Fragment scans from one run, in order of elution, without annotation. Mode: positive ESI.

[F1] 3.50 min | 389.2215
Ion m/z	intensity (%)
343.214	100
389.222	35
313.204	29
387.206	21
344.216	14
373.193	13
357.156	12
183.096	11
109.072	11
321.234	10
197.112	9
387.169	9
93.038	9
109.035	8
107.052	8
145.074	7
314.209	7
331.175	7

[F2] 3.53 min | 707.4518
Ion m/z	intensity (%)
375.242	100
355.178	60
376.246	25
356.182	21
357.193	17
343.215	11
373.187	7
359.211	6
389.224	5
341.198	5
387.207	4
377.245	3
389.185	3
359.173	3
371.170	2
353.162	2

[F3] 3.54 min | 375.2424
Ion m/z	intensity (%)
375.241	100
373.189	12
175.054	5
357.196	5
357.227	4
373.224	4
331.175	3
105.040	3
147.090	3
163.051	3
233.099	3
95.051	3
145.077	2
217.101	2
131.059	2
259.113	2
119.058	2
173.110	2

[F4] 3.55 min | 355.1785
Ion m/z	intensity (%)
355.178	100
159.092	10
145.076	10
95.018	9
161.108	8
353.164	7
107.056	7
84.925	7
109.071	6
167.041	6
135.055	5
147.091	5
95.052	5
125.069	5
203.123	5
314.167	4
105.040	4
119.054	4

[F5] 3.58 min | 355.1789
Ion m/z	intensity (%)
355.179	100
107.055	13
145.077	10
105.041	10
147.094	9
339.181	9
123.053	8
95.054	7
143.061	7
175.088	7
161.073	6
211.053	6
157.076	6
159.092	6
133.072	6
155.061	6
327.182	6
149.071	5

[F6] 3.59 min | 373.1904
Ion m/z	intensity (%)
373.190	100
371.174	25
105.038	24
157.077	16
145.077	14
163.052	13
215.087	13
331.176	13
329.157	11
357.194	10
341.197	10
133.072	10
161.069	9
135.053	9
345.197	9
187.089	8
306.980	8
313.163	8

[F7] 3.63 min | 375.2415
Ion m/z	intensity (%)
375.242	100
301.165	11
373.187	5
317.198	5
207.081	4
283.155	2
345.234	2
119.056	2
302.170	2
357.191	1
135.052	1
373.223	1
177.071	1
107.059	1
159.091	1
175.090	1
145.075	1
157.078	1

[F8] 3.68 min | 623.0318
Ion m/z	intensity (%)
623.032	100
540.005	84
477.984	29
558.016	25
393.962	19
475.989	15
455.982	14
413.970	11
541.006	10
415.966	10
331.945	7
351.950	6
457.979	5
289.931	5
478.984	4

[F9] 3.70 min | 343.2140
Ion m/z	intensity (%)
343.214	100
341.197	27
240.216	8
161.071	5
119.056	5
171.095	5
93.038	5
325.201	4
121.073	4
145.079	4
107.056	4
143.063	4
173.109	4
169.079	3
185.110	3
132.061	3
189.069	3
177.068	3

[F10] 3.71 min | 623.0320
Ion m/z	intensity (%)
623.032	100
540.003	74
477.985	26
558.014	23
475.990	15
393.963	13
455.982	11
413.970	9
415.967	9
541.008	8
331.943	7
351.949	6
457.977	5
289.930	4
269.923	4
478.980	3

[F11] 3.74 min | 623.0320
Ion m/z	intensity (%)
623.032	100
540.004	80
477.985	28
558.015	24
393.963	16
475.990	15
455.983	14
413.970	11
415.964	9
541.006	9
331.943	7
351.951	5
457.978	4
289.931	4

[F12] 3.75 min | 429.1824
Ion m/z	intensity (%)
383.138	100
429.183	31
323.114	31
397.154	30
384.138	23
371.168	20
369.159	19
343.216	17
427.203	15
355.134	13
367.179	13
369.189	13
325.134	11
324.113	11
105.039	10
145.075	10
188.025	10
373.193	8

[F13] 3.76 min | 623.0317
Ion m/z	intensity (%)
623.032	100
540.004	84
477.986	34
558.015	29
475.990	19
393.963	17
455.982	14
413.970	12
415.966	11
541.007	11
331.943	11
351.951	8
457.979	6
289.928	5
269.922	4
478.982	4
333.940	4
395.958	4

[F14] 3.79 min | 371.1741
Ion m/z	intensity (%)
325.130	100
339.147	24
326.134	16
188.023	12
311.150	10
340.150	5
371.174	4
255.084	3
227.085	3
313.130	2
353.162	2
327.134	2

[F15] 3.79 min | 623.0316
Ion m/z	intensity (%)
623.032	100
540.004	80
477.985	29
558.015	25
475.990	17
393.963	16
455.983	14
413.971	10
541.007	9
415.966	9
331.943	7
351.949	6
289.931	5
457.977	4

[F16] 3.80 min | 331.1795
Ion m/z	intensity (%)
157.076	100
227.126	98
213.109	88
313.168	88
145.075	81
177.070	76
209.113	75
171.094	74
255.126	61
133.074	61
161.072	59
169.078	55
143.059	55
189.070	55
131.058	54
185.075	49
105.039	49
185.111	47

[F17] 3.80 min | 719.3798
Ion m/z	intensity (%)
371.174	100
325.131	49
372.179	22
375.241	13
326.133	11
339.148	9
373.188	8
311.150	8
353.163	8
188.023	7
369.157	5
373.221	3
354.168	3
227.088	3
717.363	3
355.178	3
270.108	2
370.164	2

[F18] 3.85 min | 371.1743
Ion m/z	intensity (%)
325.130	100
339.148	25
371.175	20
188.023	12
326.132	11
353.164	8
311.146	7
227.088	5
247.917	5
345.232	5
369.193	5
355.945	4
369.160	4
81.036	4
175.050	4
149.074	4
213.072	4
95.052	4

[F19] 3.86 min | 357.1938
Ion m/z	intensity (%)
357.194	100
355.178	33
341.203	9
133.073	9
119.057	8
145.075	8
105.039	7
95.054	7
275.145	7
147.094	6
169.083	6
220.918	6
123.052	6
185.112	6
117.040	6
131.060	5
133.036	5
155.059	5

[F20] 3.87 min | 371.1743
Ion m/z	intensity (%)
325.130	100
339.146	20
326.132	17
188.023	13
311.151	12
371.177	9
353.163	7
203.122	3
313.127	3
340.149	3
327.136	2
227.086	2
255.084	2
369.162	2

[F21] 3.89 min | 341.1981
Ion m/z	intensity (%)
341.198	100
339.185	16
131.057	12
147.092	11
161.070	9
107.055	8
121.036	8
93.038	8
105.043	8
185.107	7
135.089	7
223.081	7
115.027	6
161.108	6
183.061	6
226.068	6
109.071	6
143.062	6

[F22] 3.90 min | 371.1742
Ion m/z	intensity (%)
325.130	100
339.146	16
326.135	15
188.024	13
371.176	11
311.150	8
353.165	5
313.127	3
133.073	3
203.123	3
227.087	3
340.157	2
255.086	2
119.057	2
369.155	2
177.069	2

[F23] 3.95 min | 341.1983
Ion m/z	intensity (%)
341.198	100
339.181	11
159.097	9
135.088	5
169.078	5
157.076	5
109.071	5
135.053	5
119.058	5
105.039	4
187.068	4
185.112	4
199.126	3
109.036	3
161.039	3
107.055	3
176.996	3
131.059	3

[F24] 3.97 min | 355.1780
Ion m/z	intensity (%)
355.178	100
165.002	9
147.057	8
159.092	7
147.091	7
143.058	7
133.076	6
175.086	6
91.018	6
81.028	5
179.085	5
109.073	5
145.076	5
168.074	5
185.112	5
137.035	5
163.089	5
132.062	4

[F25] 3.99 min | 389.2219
Ion m/z	intensity (%)
343.214	100
389.221	98
387.205	26
344.218	20
133.073	14
197.111	13
121.074	12
95.055	10
159.091	9
137.066	9
157.072	9
317.153	9
147.091	8
199.127	8
119.057	8
249.104	8
105.041	8
187.125	7

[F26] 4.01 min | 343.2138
Ion m/z	intensity (%)
343.214	100
285.168	51
341.197	36
159.093	10
341.159	9
286.170	9
183.095	8
105.039	7
107.055	7
161.109	6
157.074	6
195.094	5
131.057	5
119.056	5
263.079	4
155.063	4
145.074	4
133.073	4

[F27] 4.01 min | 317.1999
Ion m/z	intensity (%)
105.039	100
119.056	90
133.075	90
107.055	89
145.075	79
143.059	74
157.078	73
131.057	71
171.093	68
159.092	67
173.110	62
161.072	60
183.096	58
177.069	52
93.038	50
147.091	47
149.069	47
169.078	47

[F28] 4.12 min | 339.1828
Ion m/z	intensity (%)
339.185	100
159.092	51
93.039	45
133.074	39
95.019	38
107.056	38
123.054	38
283.186	36
319.216	33
121.073	32
135.089	30
143.061	25
147.087	23
199.121	23
175.088	22
220.154	21
155.054	20
161.078	20

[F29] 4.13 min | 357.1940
Ion m/z	intensity (%)
357.193	100
355.177	76
79.019	15
107.056	11
131.060	11
169.076	11
183.093	11
121.072	10
135.090	10
341.195	10
105.041	10
145.074	10
159.095	9
313.198	9
171.075	8
93.036	8
129.044	7
157.079	7

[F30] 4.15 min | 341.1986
Ion m/z	intensity (%)
285.169	100
341.198	90
339.180	15
183.094	10
286.171	10
182.088	7
131.058	6
105.037	6
143.055	5
121.074	5
145.076	4
157.075	4
167.010	4
183.048	4
159.054	4
93.040	4
119.056	4
147.053	4

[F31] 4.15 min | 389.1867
Ion m/z	intensity (%)
389.188	100
387.207	25
119.056	10
343.215	7
387.174	7
357.193	6
355.182	6
371.180	5
159.094	5
159.058	5
229.098	5
177.072	5
275.136	5
107.057	5
219.044	5
133.078	4
344.212	4
359.204	4

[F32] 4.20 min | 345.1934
Ion m/z	intensity (%)
345.193	100
285.170	42
343.213	33
286.173	12
119.057	7
81.035	6
159.093	5
343.176	5
145.072	5
287.149	4
315.218	4
183.093	4
131.059	4
147.091	4
121.073	4
185.076	3
161.074	3
210.122	3

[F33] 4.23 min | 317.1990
Ion m/z	intensity (%)
119.057	100
133.074	91
131.058	91
159.092	88
145.075	79
161.072	78
105.040	76
149.071	68
171.094	66
185.112	66
143.059	65
107.055	62
147.054	58
157.077	57
147.091	55
169.078	52
197.113	48
161.109	48

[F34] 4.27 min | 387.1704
Ion m/z	intensity (%)
387.171	100
385.193	99
205.029	63
159.058	48
121.074	45
153.066	41
133.074	38
161.111	36
95.052	35
347.147	35
285.074	34
163.049	32
195.050	32
357.193	32
365.151	32
385.229	32
287.077	31
157.078	30

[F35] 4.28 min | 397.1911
Ion m/z	intensity (%)
397.190	100
337.165	35
119.056	16
161.072	12
355.176	12
157.077	11
105.037	10
339.182	10
145.074	9
163.051	9
360.218	8
147.057	8
357.195	8
359.210	7
149.105	7
269.088	7
109.034	6
143.059	6

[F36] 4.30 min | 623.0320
Ion m/z	intensity (%)
623.031	100
540.004	83
477.985	31
558.014	25
393.963	19
475.988	17
455.982	15
413.970	12
415.966	11
541.005	10
331.943	9
351.950	7
289.930	5
457.978	5
395.959	5
353.946	4
290.914	4
287.933	4

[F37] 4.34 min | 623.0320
Ion m/z	intensity (%)
623.031	100
540.004	79
477.985	28
558.016	26
475.989	17
393.962	15
455.983	15
541.007	9
415.966	9
413.970	8
331.943	7
457.980	6
351.950	5
289.930	4
353.946	4
373.956	4

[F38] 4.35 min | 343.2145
Ion m/z	intensity (%)
343.215	100
341.198	90
285.170	74
133.071	20
145.074	18
131.060	16
149.072	13
119.058	13
319.141	12
283.156	12
110.028	11
121.073	10
286.170	10
143.061	10
175.088	10
147.091	9
183.096	9
171.094	9

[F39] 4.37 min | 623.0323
Ion m/z	intensity (%)
623.032	100
540.004	70
477.986	25
558.014	22
475.988	15
393.963	15
455.983	13
413.970	9
415.965	8
541.006	8
331.942	7
351.950	5
289.930	4

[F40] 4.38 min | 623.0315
Ion m/z	intensity (%)
623.032	100
540.005	88
477.986	32
558.014	28
475.989	20
455.983	18
393.963	17
413.971	13
541.007	11
415.966	11
331.942	10
351.951	7
289.930	5
457.979	5
478.985	4
353.946	4
395.962	4
269.924	4

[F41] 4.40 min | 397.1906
Ion m/z	intensity (%)
397.191	100
339.183	11
337.163	8
163.051	8
341.199	6
133.077	6
223.126	6
91.022	6
135.055	6
157.077	5
338.168	5
379.302	5
215.088	4
189.106	4
175.090	4
257.069	4
269.174	4
355.178	4

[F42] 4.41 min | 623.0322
Ion m/z	intensity (%)
623.032	100
540.004	87
477.985	34
558.015	25
475.989	19
393.963	19
455.982	14
415.965	12
413.970	11
331.943	9
541.005	9
351.951	8
289.930	6
457.977	6
353.946	4
373.956	4
291.925	4
478.984	4

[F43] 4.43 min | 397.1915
Ion m/z	intensity (%)
397.190	100
339.184	20
337.160	10
297.096	10
115.930	10
159.096	8
148.986	8
107.054	8
135.053	7
173.021	7
357.199	7
105.039	6
185.112	6
356.193	6
119.056	6
153.066	6
121.071	6
245.921	5

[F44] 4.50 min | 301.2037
Ion m/z	intensity (%)
227.162	100
145.075	84
171.095	83
157.077	81
159.093	78
147.092	77
119.057	71
133.075	69
131.058	59
105.038	54
185.111	51
107.055	48
121.072	43
199.128	41
173.110	41
143.059	40
169.079	38
161.109	33

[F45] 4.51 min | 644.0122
Ion m/z	intensity (%)
327.183	100
325.202	97
327.219	79
339.182	45
329.200	42
328.188	25
323.134	24
328.219	23
341.198	23
331.181	21
644.010	21
340.185	19
622.031	18
329.161	18
642.367	15
343.209	14
327.138	13
213.146	12

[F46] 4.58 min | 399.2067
Ion m/z	intensity (%)
399.207	100
339.183	18
157.078	4
343.216	4
115.931	4
325.124	4
159.094	3
341.201	3
161.073	3
187.093	3
373.151	3
121.071	3
147.090	2
159.055	2
151.957	2
357.196	2
177.072	2
131.059	2

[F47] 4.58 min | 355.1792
Ion m/z	intensity (%)
355.178	100
105.039	12
133.074	12
157.076	10
147.092	9
145.078	8
299.154	8
353.171	8
95.052	7
131.059	7
220.915	7
223.002	6
91.022	6
124.060	6
245.127	6
133.040	6
314.198	5
159.095	5

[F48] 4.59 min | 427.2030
Ion m/z	intensity (%)
427.201	100
369.193	38
367.178	34
368.190	11
93.039	9
229.104	8
369.160	7
169.080	7
109.033	6
335.161	5
161.037	5
148.984	5
295.158	5
135.090	5
107.055	5
163.053	5
279.116	5
173.071	5

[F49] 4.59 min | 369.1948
Ion m/z	intensity (%)
369.194	100
109.038	2
339.173	1
341.162	1
159.090	1
131.058	1
337.169	1
189.104	1
105.039	1
119.058	1
121.074	1
145.074	1
133.075	1
123.054	1
156.995	1
169.077	1
309.172	1
218.106	1

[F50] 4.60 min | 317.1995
Ion m/z	intensity (%)
133.074	100
145.076	92
119.057	91
177.069	89
147.055	79
241.142	75
299.187	72
171.094	71
159.093	68
147.091	67
107.055	66
157.077	65
161.073	65
93.037	63
183.096	63
197.112	62
281.175	60
173.110	59

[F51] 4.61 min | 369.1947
Ion m/z	intensity (%)
369.196	100
133.074	5
143.058	4
147.092	4
173.069	3
145.074	3
157.077	3
163.085	2
247.916	2
149.068	2
95.052	2
337.165	2
123.051	2
135.087	2
245.070	2
169.077	2
338.171	2
355.964	2

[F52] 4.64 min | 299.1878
Ion m/z	intensity (%)
145.076	100
281.176	98
241.142	87
253.178	80
105.040	78
159.093	77
299.188	77
197.112	76
177.069	73
171.095	70
183.095	69
157.078	67
119.057	66
131.058	57
93.038	54
147.092	54
107.054	54
169.078	51

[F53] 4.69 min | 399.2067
Ion m/z	intensity (%)
399.207	100
337.167	26
339.181	11
338.168	7
161.073	5
133.074	5
340.186	3
105.039	3
381.195	2
397.190	2
163.052	2
341.199	2
95.054	2
143.061	2
109.070	2
145.074	2
391.171	2
169.076	2

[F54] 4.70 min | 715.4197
Ion m/z	intensity (%)
399.207	100
337.167	42
400.210	27
338.171	11
339.182	8
401.216	8
369.193	7
397.192	4
371.211	4
341.197	3
370.197	2
340.186	2

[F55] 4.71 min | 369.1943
Ion m/z	intensity (%)
369.195	100
121.072	8
157.078	6
107.055	5
145.075	5
161.072	5
247.913	5
133.075	5
311.154	4
81.037	4
135.056	4
177.075	4
289.077	4
169.075	4
337.170	4
123.051	4
97.959	4
143.059	4

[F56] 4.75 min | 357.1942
Ion m/z	intensity (%)
357.194	100
355.175	13
119.057	11
93.038	11
211.134	10
143.059	10
313.165	9
145.076	9
109.070	7
131.060	7
107.053	7
157.074	7
355.214	7
173.078	7
267.116	7
171.097	7
105.041	6
185.071	6

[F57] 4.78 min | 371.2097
Ion m/z	intensity (%)
371.210	100
369.196	46
311.186	5
93.037	4
105.040	3
171.094	3
247.916	3
95.052	3
133.072	3
95.019	2
119.056	2
353.947	2
161.111	2
161.072	2
157.075	2
201.106	2
107.055	2
147.091	2

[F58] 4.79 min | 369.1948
Ion m/z	intensity (%)
369.193	100
119.057	9
145.076	8
159.095	7
105.043	6
271.925	6
149.070	6
100.939	6
247.917	6
97.033	5
171.094	5
163.093	5
313.930	5
121.036	5
91.023	5
95.054	5
107.023	5
109.033	4

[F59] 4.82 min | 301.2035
Ion m/z	intensity (%)
145.075	100
175.090	94
133.074	91
119.056	75
157.077	71
159.093	67
107.054	66
171.094	66
93.039	55
173.110	54
105.040	50
161.073	48
121.073	48
149.072	47
109.035	47
147.093	46
95.053	42
169.077	42

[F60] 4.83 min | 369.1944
Ion m/z	intensity (%)
369.195	100
105.041	4
209.113	4
131.058	4
337.167	3
177.069	3
188.897	3
355.948	3
137.061	3
123.054	3
159.092	3
135.053	3
247.916	2
313.928	2
311.931	2
339.184	2
149.070	2
285.935	2

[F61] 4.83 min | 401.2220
Ion m/z	intensity (%)
401.223	100
399.207	53
343.216	22
157.078	16
133.074	16
342.234	14
117.041	10
145.075	10
119.057	10
159.094	10
339.179	10
149.070	10
371.209	9
342.203	9
341.194	9
107.058	8
300.217	8
147.091	8

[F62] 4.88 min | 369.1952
Ion m/z	intensity (%)
369.194	100
337.169	3
157.079	3
123.053	3
247.915	2
183.097	2
271.919	2
213.089	2
151.084	2
339.186	2
151.051	2
187.130	2
207.099	2
189.086	2
311.184	2
158.081	2
178.977	2
131.060	2

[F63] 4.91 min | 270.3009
Ion m/z	intensity (%)
270.301	100
186.200	34
187.203	3
102.098	3
184.185	2
119.055	2
145.077	2
143.059	1
107.054	1
131.058	1
185.114	1
121.073	1
144.063	1
159.093	1
129.042	1
105.039	1
156.065	1
149.109	1

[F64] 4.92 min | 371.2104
Ion m/z	intensity (%)
371.211	100
369.195	48
339.186	4
247.916	3
203.091	3
131.057	3
149.071	2
313.196	2
237.113	2
239.106	2
297.975	2
341.176	2
118.952	2
275.110	2
342.209	2
112.960	2
58.922	2
229.902	2

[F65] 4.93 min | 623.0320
Ion m/z	intensity (%)
623.032	100
540.004	85
477.985	32
558.015	31
393.963	20
475.989	19
455.983	16
415.966	13
413.971	13
331.943	10
541.006	8
351.951	8
457.977	6
289.930	5
353.945	5
478.982	4
559.018	4
290.915	4

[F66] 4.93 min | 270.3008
Ion m/z	intensity (%)
270.302	100
186.200	28
102.097	3
184.186	2
187.205	2
157.078	1
131.058	1
199.127	1
132.062	1
171.096	1
135.093	1
226.239	1
132.903	1
159.094	1
172.101	1
213.141	1
130.974	1
173.107	1

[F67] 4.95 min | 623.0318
Ion m/z	intensity (%)
623.032	100
540.004	83
477.985	29
558.015	27
393.963	21
475.989	17
455.983	15
415.965	12
413.971	11
331.943	9
541.005	8
351.950	6
457.979	6
289.930	6
353.946	5
478.983	4
395.959	4
269.922	4

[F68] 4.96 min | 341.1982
Ion m/z	intensity (%)
341.198	100
339.182	26
133.075	18
93.038	13
145.075	12
107.056	12
149.110	12
195.096	11
105.038	9
109.073	8
95.052	8
165.106	8
135.093	7
225.144	7
183.010	6
211.125	6
131.059	6
119.055	6

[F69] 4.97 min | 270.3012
Ion m/z	intensity (%)
270.301	100
186.200	39
187.203	4
157.077	3
184.183	3
185.111	3
85.067	2
213.146	2
159.095	2
145.073	2
119.059	2
142.055	2
102.096	2
199.127	2
171.094	2
147.087	2
143.059	2
159.018	1

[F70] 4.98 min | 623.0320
Ion m/z	intensity (%)
623.031	100
540.004	85
477.985	32
558.015	27
475.990	20
393.962	19
455.982	18
415.965	12
413.970	12
331.943	12
541.007	10
351.950	8
457.978	6
289.931	5
353.946	5
329.946	4
373.956	4
395.959	4

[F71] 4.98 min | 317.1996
Ion m/z	intensity (%)
133.074	100
145.077	96
119.057	95
157.077	94
107.055	83
147.091	80
105.039	78
131.059	73
159.093	70
121.072	65
149.070	59
171.094	57
135.054	54
161.072	53
177.069	52
161.109	50
173.111	49
169.078	48

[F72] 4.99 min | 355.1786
Ion m/z	intensity (%)
355.178	100
135.050	6
163.053	5
353.158	4
312.892	4
147.090	4
171.094	3
119.056	3
109.071	3
144.070	3
181.070	3
105.045	3
123.051	3
180.082	3
121.073	3
191.085	3
297.174	3
93.037	3

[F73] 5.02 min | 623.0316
Ion m/z	intensity (%)
623.031	100
540.004	76
477.985	27
558.015	26
393.963	15
475.989	15
455.981	14
413.969	10
415.965	9
541.005	9
331.944	9
351.951	5
289.930	5
478.987	4
457.977	4
353.946	4

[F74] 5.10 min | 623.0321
Ion m/z	intensity (%)
623.031	100
540.004	72
477.985	28
558.015	25
455.983	16
393.963	16
475.990	16
413.970	12
415.966	10
331.944	8
541.008	8
351.950	5
289.931	5
457.981	4
353.945	4
395.961	4

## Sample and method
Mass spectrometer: maXis
Sample: method: C18 reverse phase, ESI positive, maXis; run type: standard; extract: dichloromethane-methanol (1:1)
Project: Sarcophyton coral samples from Palau
Tags: coral
Accession: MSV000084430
